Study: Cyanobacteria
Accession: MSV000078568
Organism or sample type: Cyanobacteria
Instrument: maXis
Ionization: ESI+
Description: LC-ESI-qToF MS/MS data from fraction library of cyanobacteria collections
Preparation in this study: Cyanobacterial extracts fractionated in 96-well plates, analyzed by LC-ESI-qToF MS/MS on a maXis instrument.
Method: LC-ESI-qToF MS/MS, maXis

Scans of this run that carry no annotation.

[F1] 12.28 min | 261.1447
strong (>30%): 259.245 185.131 251.877 105.026 159.920 179.076 100.909 99.042 163.057 189.074

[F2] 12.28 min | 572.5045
strong (>30%): 569.596 530.794 570.599 531.793
medium (5-30%): 431.138 524.742 268.245 246.237 440.088 371.171

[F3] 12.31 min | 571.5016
strong (>30%): 569.593 531.798 530.783 159.040 569.771 231.045
medium (5-30%): 227.060 362.995 499.841 421.448

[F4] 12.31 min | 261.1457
strong (>30%): 259.252 194.215 193.218 216.854 109.106 259.281 93.905

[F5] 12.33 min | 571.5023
strong (>30%): 569.593 530.779 569.752 524.712
medium (5-30%): 163.077 271.100 501.573 540.602 308.118 301.319

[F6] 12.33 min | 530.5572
strong (>30%): 227.061
medium (5-30%): 321.322 363.101 489.510 497.089 107.144 482.755 526.714 217.031 159.047

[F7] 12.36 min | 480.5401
strong (>30%): 256.323 227.004 441.396 478.659 228.289 270.333 477.421 144.108 355.234 478.162

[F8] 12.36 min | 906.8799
strong (>30%): 227.004 903.784 575.400 635.026 703.031 363.012 431.012 771.028
medium (5-30%): 904.784 567.027

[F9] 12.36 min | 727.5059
strong (>30%): 685.598 686.604 227.006
medium (5-30%): 687.610 388.938 685.796 593.041 725.737 432.717 228.007

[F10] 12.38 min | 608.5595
strong (>30%): 307.341
medium (5-30%): 308.343 605.579 266.033 95.105 235.190 261.283 337.009 605.622 209.214

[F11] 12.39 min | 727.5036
strong (>30%): 685.607 686.613
medium (5-30%): 227.010 552.365 173.120 107.037 295.006 304.191 265.200 488.996

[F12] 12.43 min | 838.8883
strong (>30%): 227.065
medium (5-30%): 431.132 567.174 703.217 159.044 363.109 635.197 704.211 201.052 295.089

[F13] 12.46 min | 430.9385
strong (>30%): 227.068 159.044
medium (5-30%): 228.071 429.396 363.105 291.331 206.157 429.437 253.007 91.018

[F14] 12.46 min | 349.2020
strong (>30%): 347.430 318.325 169.208 347.350

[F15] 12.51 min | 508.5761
strong (>30%): 508.574
medium (5-30%): 437.269 226.964 439.177 256.280 284.308 466.519 245.020 302.194 317.673
